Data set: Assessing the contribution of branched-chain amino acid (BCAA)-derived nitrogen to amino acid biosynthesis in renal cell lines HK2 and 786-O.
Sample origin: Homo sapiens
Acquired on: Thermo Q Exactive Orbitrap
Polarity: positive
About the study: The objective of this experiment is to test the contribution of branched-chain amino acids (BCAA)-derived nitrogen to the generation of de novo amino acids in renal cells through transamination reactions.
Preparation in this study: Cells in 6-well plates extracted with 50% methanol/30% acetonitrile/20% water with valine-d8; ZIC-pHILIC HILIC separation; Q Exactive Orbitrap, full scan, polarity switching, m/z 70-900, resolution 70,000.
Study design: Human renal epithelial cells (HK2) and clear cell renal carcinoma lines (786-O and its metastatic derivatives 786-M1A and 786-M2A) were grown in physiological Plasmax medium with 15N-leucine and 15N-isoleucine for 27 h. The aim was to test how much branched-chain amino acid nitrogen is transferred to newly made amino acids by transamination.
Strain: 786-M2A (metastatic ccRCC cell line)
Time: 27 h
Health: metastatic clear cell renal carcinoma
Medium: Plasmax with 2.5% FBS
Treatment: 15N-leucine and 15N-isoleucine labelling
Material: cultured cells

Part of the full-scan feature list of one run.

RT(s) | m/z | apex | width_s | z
687 | 124.087 | 1.4e6 | 307 | -
691 | 234.076 | 2.9e7 | 44 | 1
691 | 489.113 | 2.3e6 | 10 | 1
692 | 203.052 | 3.3e6 | 15 | 1
692 | 216.066 | 2.4e6 | 39 | -
692 | 244.078 | 1.5e6 | 15 | 1
696 | 399.143 | 1.5e7 | 19 | -
696 | 183.110 | 7.1e6 | 13 | 1
696 | 161.128 | 4.1e6 | 14 | 1
696 | 400.141 | 3.6e6 | 19 | -
699 | 608.087 | 5.7e6 | 11 | 1
699 | 204.086 | 2.3e6 | 11 | 1
699 | 625.113 | 1.2e6 | 11 | 1
700 | 212.043 | 1.6e6 | 10 | -
705 | 104.107 | 1.1e7 | 5 | -
708 | 111.066 | 1.6e6 | 6 | -
708 | 123.055 | 1.4e6 | 24 | -
708 | 128.953 | 1.3e6 | 49 | -
709 | 104.107 | 4.7e7 | 4 | -
715 | 104.107 | 6.6e7 | 10 | 1
715 | 105.110 | 3.7e6 | 15 | 1
719 | 146.165 | 6.8e6 | 63 | -
719 | 111.066 | 1.4e6 | 18 | -
720 | 261.120 | 1.2e6 | 30 | 1
722 | 131.118 | 3.7e6 | 14 | 1
724 | 308.090 | 4.1e6 | 37 | 1
724 | 114.091 | 3.3e6 | 138 | -
724 | 148.060 | 2.7e6 | 32 | 1
737 | 265.111 | 2.0e6 | 31 | 1
742 | 144.982 | 2.9e7 | 38 | 1
746 | 428.035 | 2.0e6 | 32 | -
746 | 258.109 | 1.2e6 | 8 | 1
747 | 239.138 | 4.0e6 | 395 | 1
748 | 584.087 | 2.1e6 | 11 | 1
748 | 405.008 | 1.5e6 | 11 | -
748 | 422.035 | 1.3e6 | 11 | -
752 | 288.252 | 1.3e6 | 112 | 1
762 | 617.946 | 1.6e6 | 33 | -
762 | 706.792 | 1.4e6 | 33 | -
763 | 618.944 | 3.4e6 | 30 | -
763 | 618.819 | 3.1e6 | 32 | 2
763 | 618.071 | 1.8e6 | 26 | -
763 | 706.935 | 1.7e6 | 37 | 1
763 | 707.363 | 1.5e6 | 29 | -
763 | 617.821 | 1.3e6 | 32 | -
765 | 618.694 | 2.8e6 | 28 | 2
765 | 618.569 | 2.3e6 | 32 | 2
766 | 707.220 | 1.6e6 | 32 | -
768 | 277.102 | 3.9e6 | 10 | 1
768 | 242.641 | 2.8e6 | 13 | 2
768 | 278.099 | 2.1e6 | 10 | 1
768 | 618.445 | 1.7e6 | 27 | -
771 | 707.078 | 1.9e6 | 32 | -
771 | 618.196 | 1.3e6 | 32 | -
771 | 618.321 | 1.2e6 | 30 | -
789 | 710.502 | 1.2e6 | 35 | 1
790 | 709.932 | 1.3e6 | 34 | -
790 | 711.073 | 1.2e6 | 33 | -
790 | 710.645 | 1.2e6 | 42 | -
791 | 710.930 | 1.3e6 | 43 | -
793 | 508.002 | 4.8e6 | 35 | 1
793 | 710.787 | 1.4e6 | 37 | 1
794 | 258.109 | 2.0e6 | 5 | -
794 | 132.076 | 1.8e6 | 5 | -
804 | 203.150 | 2.8e6 | 16 | 1
816 | 111.117 | 1.7e6 | 183 | -
824 | 137.071 | 2.1e8 | 5 | -
826 | 139.018 | 2.1e6 | 86 | 1
828 | 171.112 | 6.3e6 | 224 | -
828 | 138.068 | 3.4e6 | 5 | -
828 | 114.091 | 2.7e6 | 15 | -
829 | 261.120 | 1.3e6 | 57 | -
829 | 137.114 | 1.2e6 | 8 | -
830 | 137.065 | 4.4e6 | 9 | -
830 | 100.112 | 2.6e6 | 91 | -
830 | 137.063 | 1.5e6 | 16 | -
831 | 369.248 | 1.3e6 | 15 | 1
831 | 137.027 | 1.2e6 | 20 | -
834 | 137.071 | 6.0e8 | 10 | 1
834 | 138.074 | 4.7e7 | 19 | 1
835 | 139.017 | 2.3e6 | 14 | -
837 | 189.159 | 2.4e6 | 14 | 1
838 | 137.066 | 4.3e6 | 18 | -
839 | 137.075 | 2.7e6 | 15 | -
842 | 136.062 | 3.8e6 | 5 | -
844 | 104.070 | 5.8e6 | 118 | -
857 | 116.070 | 2.9e6 | 18 | 1
860 | 133.097 | 4.4e6 | 17 | 1
866 | 161.128 | 4.8e6 | 17 | 1
867 | 144.102 | 1.4e6 | 14 | 1
881 | 322.076 | 4.3e6 | 10 | 1
887 | 246.181 | 6.8e6 | 14 | 1
905 | 157.170 | 1.3e6 | 275 | -
911 | 89.107 | 2.5e6 | 46 | -
913 | 130.086 | 3.8e6 | 14 | 1
914 | 147.112 | 8.3e6 | 14 | 1
933 | 114.091 | 2.9e6 | 204 | -
936 | 175.119 | 3.1e6 | 17 | 1
938 | 89.107 | 3.3e6 | 48 | -
956 | 139.018 | 2.7e6 | 110 | -
962 | 144.982 | 7.4e6 | 208 | -
970 | 250.999 | 1.2e6 | 402 | -
974 | 146.165 | 8.5e6 | 218 | -
974 | 218.186 | 1.8e6 | 52 | -
974 | 97.991 | 1.2e6 | 258 | -
975 | 328.010 | 1.2e6 | 406 | -
988 | 89.107 | 2.6e6 | 22 | -
998 | 139.018 | 2.8e6 | 48 | -
1011 | 139.018 | 2.6e6 | 33 | -
1020 | 111.117 | 2.3e6 | 218 | -
1042 | 268.893 | 1.3e6 | 27 | -
1043 | 202.921 | 1.9e6 | 32 | -
1044 | 128.947 | 2.0e6 | 16 | -
1045 | 212.032 | 1.7e6 | 19 | -
1047 | 309.203 | 3.5e6 | 30 | -
1048 | 442.900 | 1.6e6 | 15 | -
1049 | 676.809 | 3.6e6 | 14 | 1
1049 | 128.958 | 2.9e6 | 20 | -
1049 | 738.809 | 2.5e6 | 13 | 1
1049 | 592.801 | 2.1e6 | 14 | -
1049 | 106.971 | 1.4e6 | 20 | -
1049 | 157.083 | 1.2e6 | 24 | -
1049 | 185.114 | 1.2e6 | 22 | 1
1050 | 318.899 | 3.4e7 | 16 | 1
1050 | 296.917 | 2.0e7 | 18 | 1
1050 | 402.881 | 1.8e7 | 16 | 1
1050 | 380.899 | 1.3e7 | 16 | 1
1050 | 252.928 | 1.3e7 | 18 | -
1050 | 446.845 | 1.2e7 | 14 | 1
1050 | 526.882 | 1.0e7 | 15 | 1
1050 | 464.882 | 1.0e7 | 16 | 1
1050 | 486.864 | 9.8e6 | 15 | 1
1050 | 632.845 | 7.9e6 | 14 | 1
1050 | 486.837 | 6.6e6 | 14 | 1
1050 | 654.827 | 5.6e6 | 14 | 1
1050 | 508.845 | 5.3e6 | 15 | 1
1050 | 358.892 | 4.9e6 | 16 | -
1050 | 212.935 | 4.9e6 | 19 | 1
1050 | 592.827 | 4.4e6 | 14 | 1
1050 | 610.864 | 4.2e6 | 15 | 1
1050 | 694.846 | 3.8e6 | 14 | -
1050 | 530.827 | 3.7e6 | 14 | 1
1050 | 358.917 | 3.1e6 | 18 | -
1050 | 636.791 | 2.9e6 | 13 | 1
1050 | 420.866 | 2.7e6 | 14 | -
1050 | 658.773 | 2.0e6 | 13 | 1
1050 | 698.791 | 1.9e6 | 14 | -
1050 | 398.884 | 1.3e6 | 15 | -
1052 | 128.953 | 4.3e8 | 20 | 1
1052 | 234.917 | 1.2e8 | 18 | 1
1052 | 274.909 | 8.4e7 | 16 | 1
1052 | 168.946 | 6.2e7 | 19 | 1
1052 | 340.881 | 3.4e7 | 16 | 1
1052 | 380.873 | 1.9e7 | 15 | 1
1052 | 424.863 | 1.2e7 | 15 | 1
1052 | 208.938 | 1.1e7 | 18 | -
1052 | 548.864 | 8.1e6 | 15 | 1
1052 | 570.845 | 7.9e6 | 14 | 1
1052 | 552.809 | 6.2e6 | 14 | 1
1052 | 314.902 | 5.3e6 | 15 | 1
1052 | 716.827 | 4.7e6 | 14 | 1
1052 | 614.809 | 2.9e6 | 14 | -
1052 | 354.894 | 2.2e6 | 15 | -
1052 | 720.773 | 1.2e6 | 13 | -
1052 | 169.980 | 1.2e6 | 19 | -
1054 | 146.165 | 3.6e6 | 10 | -
1055 | 128.968 | 2.0e6 | 10 | -
1057 | 128.939 | 1.4e6 | 13 | -
1058 | 462.819 | 2.4e6 | 12 | 1
1058 | 670.801 | 1.5e6 | 10 | -
1058 | 502.811 | 1.4e6 | 12 | -
1058 | 524.820 | 1.2e6 | 12 | -
1059 | 356.855 | 6.8e6 | 12 | 1
1059 | 396.847 | 4.5e6 | 13 | 1
1059 | 418.855 | 3.0e6 | 13 | 1
1059 | 542.856 | 2.6e6 | 13 | 1
1059 | 440.837 | 2.2e6 | 10 | -
1059 | 564.837 | 2.0e6 | 13 | -
1059 | 502.837 | 1.9e6 | 13 | 1
1059 | 648.819 | 1.7e6 | 12 | 1
1059 | 586.819 | 1.5e6 | 12 | -
1059 | 568.783 | 1.5e6 | 10 | -
1061 | 250.891 | 2.4e7 | 14 | 1
1061 | 290.883 | 1.5e7 | 14 | 1
1061 | 334.873 | 7.6e6 | 13 | 1
1061 | 268.901 | 3.0e6 | 14 | -
1061 | 396.873 | 2.5e6 | 15 | 1
1061 | 480.855 | 2.3e6 | 13 | 1
1062 | 144.927 | 8.0e7 | 17 | 1
1062 | 184.919 | 1.5e7 | 15 | 1
1062 | 312.891 | 4.1e6 | 13 | 1
1062 | 224.912 | 2.3e6 | 15 | -
1062 | 228.909 | 1.6e6 | 15 | -
1062 | 412.821 | 1.4e6 | 13 | -
1063 | 372.829 | 2.1e6 | 11 | -
1063 | 94.929 | 1.9e6 | 6 | -
1065 | 266.865 | 6.9e6 | 14 | 1
1065 | 306.857 | 4.1e6 | 13 | 1
1065 | 78.955 | 3.6e6 | 7 | -
1065 | 350.847 | 2.2e6 | 13 | 1
1065 | 328.865 | 1.2e6 | 11 | -
1066 | 160.901 | 1.7e7 | 15 | 1
1066 | 200.893 | 4.3e6 | 14 | -
1067 | 94.929 | 2.0e6 | 13 | -
1067 | 282.839 | 1.3e6 | 13 | -
1068 | 176.875 | 1.5e6 | 15 | -
1072 | 250.050 | 4.8e6 | 78 | -
1072 | 325.177 | 1.6e6 | 27 | 1
1096 | 146.165 | 8.5e6 | 217 | -
1096 | 146.980 | 3.4e6 | 169 | -
1127 | 139.018 | 2.6e6 | 59 | -
1171 | 135.101 | 1.5e6 | 626 | -
1177 | 139.018 | 2.7e6 | 59 | -
1177 | 97.991 | 1.4e6 | 211 | -
1200 | 139.018 | 2.8e6 | 13 | -
1202 | 111.117 | 2.6e6 | 160 | -
1205 | 139.018 | 2.6e6 | 49 | 1
1221 | 135.101 | 1.5e6 | 22 | -
1244 | 234.076 | 5.9e6 | 111 | -
1261 | 212.095 | 3.7e7 | 209 | 1
1261 | 304.247 | 1.5e7 | 301 | -
1261 | 194.084 | 7.6e6 | 188 | -
1273 | 214.090 | 1.7e6 | 225 | -
1279 | 276.195 | 4.1e6 | 22 | 1
1283 | 288.252 | 5.3e6 | 15 | 1
1283 | 310.234 | 2.1e6 | 15 | 1
1287 | 316.284 | 1.7e6 | 14 | 1
1289 | 388.226 | 1.3e6 | 17 | 1
1292 | 279.158 | 1.2e6 | 30 | -
1365 | 83.060 | 1.5e6 | 58 | -
1414 | 228.268 | 1.8e6 | 27 | 1
1420 | 83.060 | 1.5e6 | 45 | -
1470 | 83.060 | 1.6e6 | 40 | -
